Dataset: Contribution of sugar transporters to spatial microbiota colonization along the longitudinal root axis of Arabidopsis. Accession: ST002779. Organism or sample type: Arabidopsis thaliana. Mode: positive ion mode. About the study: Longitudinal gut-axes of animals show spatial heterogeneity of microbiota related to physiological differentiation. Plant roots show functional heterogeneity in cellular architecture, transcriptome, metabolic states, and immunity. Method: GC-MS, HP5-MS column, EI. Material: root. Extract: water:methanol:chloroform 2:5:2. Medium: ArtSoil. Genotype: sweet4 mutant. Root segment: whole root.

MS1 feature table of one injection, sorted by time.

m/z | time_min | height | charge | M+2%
70.0 | 11.11 | 6.0e3 | - | -
95.1 | 11.11 | 6.0e3 | - | -
185.0 | 11.11 | 3.6e3 | - | -
115.1 | 11.11 | 3.6e3 | - | -
61.0 | 11.11 | 3.5e3 | - | -
81.1 | 11.11 | 3.0e3 | - | -
93.0 | 11.11 | 2.5e3 | - | -
109.1 | 11.11 | 1.2e4 | - | -
132.0 | 11.11 | 8.1e3 | - | -
72.1 | 11.11 | 7.9e3 | - | -
113.1 | 11.11 | 7.5e3 | - | -
201.1 | 11.11 | 7.1e3 | 1 | 10
214.1 | 11.11 | 6.0e3 | - | -
71.1 | 11.11 | 4.8e3 | - | -
87.1 | 11.11 | 4.5e3 | - | -
116.0 | 11.11 | 4.2e3 | - | -
137.0 | 11.11 | 3.5e3 | - | -
67.0 | 11.11 | 3.3e3 | - | -
172.0 | 11.11 | 3.0e3 | - | -
110.0 | 11.11 | 2.6e3 | - | -
227.1 | 11.11 | 2.2e3 | - | -
228.1 | 11.11 | 2.0e3 | - | -
121.1 | 11.11 | 5.7e3 | - | -
101.0 | 11.11 | 2.9e3 | - | -
171.0 | 11.11 | 2.3e3 | - | -
89.0 | 11.11 | 2.0e3 | - | -
199.0 | 11.11 | 1.5e3 | - | -
208.0 | 11.12 | 3.4e3 | - | -
191.1 | 11.13 | 5.1e3 | - | -
174.1 | 11.15 | 9.2e3 | - | -
142.1 | 11.15 | 3.5e3 | - | -
175.0 | 11.15 | 2.4e3 | - | -
268.0 | 11.15 | 1.5e3 | - | -
267.0 | 11.15 | 4.3e3 | - | -
349.1 | 11.15 | 3.2e3 | 1 | -
369.1 | 11.16 | 2.7e3 | 1 | 16
217.1 | 11.17 | 3.1e3 | - | -
340.9 | 11.17 | 1.5e3 | - | -
205.0 | 11.17 | 1.9e3 | - | -
221.1 | 11.18 | 3.6e3 | - | -
114.0 | 11.20 | 2.4e3 | - | -
128.1 | 11.23 | 7.2e3 | - | -
348.1 | 11.23 | 2.6e3 | - | -
208.0 | 11.23 | 2.5e3 | - | -
293.1 | 11.23 | 2.3e3 | - | -
116.0 | 11.24 | 2.6e3 | - | -
216.1 | 11.24 | 9.0e3 | - | -
306.1 | 11.24 | 8.7e3 | - | -
70.0 | 11.24 | 5.2e3 | - | -
163.0 | 11.24 | 4.5e3 | - | -
132.0 | 11.24 | 4.2e3 | - | -
349.1 | 11.24 | 3.7e3 | 1 | 19
160.0 | 11.24 | 3.3e3 | - | -
221.1 | 11.24 | 2.9e3 | - | -
205.1 | 11.24 | 2.3e3 | - | -
98.0 | 11.24 | 1.9e3 | - | -
144.0 | 11.24 | 1.9e3 | - | -
292.1 | 11.25 | 5.8e3 | - | -
334.1 | 11.25 | 5.6e3 | 1 | 16
245.0 | 11.25 | 4.5e3 | 1 | 13
172.1 | 11.25 | 4.2e3 | - | -
115.0 | 11.25 | 4.1e3 | - | -
307.1 | 11.25 | 3.1e3 | - | -
244.1 | 11.25 | 2.9e3 | - | -
191.0 | 11.25 | 2.1e3 | - | -
142.1 | 11.25 | 4.8e3 | - | -
99.0 | 11.25 | 2.4e3 | - | -
135.0 | 11.26 | 2.4e3 | - | -
215.0 | 11.26 | 1.5e3 | - | -
72.1 | 11.26 | 7.4e3 | - | -
86.0 | 11.26 | 3.5e3 | - | -
228.1 | 11.26 | 2.7e3 | - | -
214.0 | 11.26 | 3.7e3 | - | -
93.4 | 11.26 | 2.4e3 | - | -
107.9 | 11.26 | 1.9e3 | - | -
121.6 | 11.27 | 9.8e3 | - | -
140.0 | 11.27 | 7.5e3 | - | -
154.0 | 11.27 | 4.3e3 | - | -
112.0 | 11.27 | 3.5e3 | - | -
67.0 | 11.27 | 3.1e3 | - | -
141.0 | 11.27 | 2.6e3 | - | -
273.1 | 11.27 | 2.3e3 | - | -
171.0 | 11.27 | 3.5e3 | - | -
85.1 | 11.27 | 3.4e3 | - | -
93.9 | 11.27 | 3.4e3 | - | -
150.0 | 11.27 | 2.3e3 | - | -
113.0 | 11.27 | 2.1e3 | - | -
61.0 | 11.27 | 7.5e3 | 1 | 12
97.0 | 11.27 | 2.6e3 | - | -
283.1 | 11.27 | 2.0e3 | 1 | 16
124.1 | 11.27 | 2.0e3 | - | -
161.0 | 11.27 | 1.9e3 | - | -
95.0 | 11.27 | 1.6e3 | - | -
81.0 | 11.27 | 1.5e3 | - | -
96.1 | 11.28 | 7.7e3 | - | -
146.1 | 11.28 | 3.9e3 | - | -
82.0 | 11.28 | 2.9e3 | - | -
170.0 | 11.28 | 1.8e3 | - | -
83.0 | 11.28 | 3.3e3 | - | -
159.0 | 11.28 | 2.7e3 | - | -
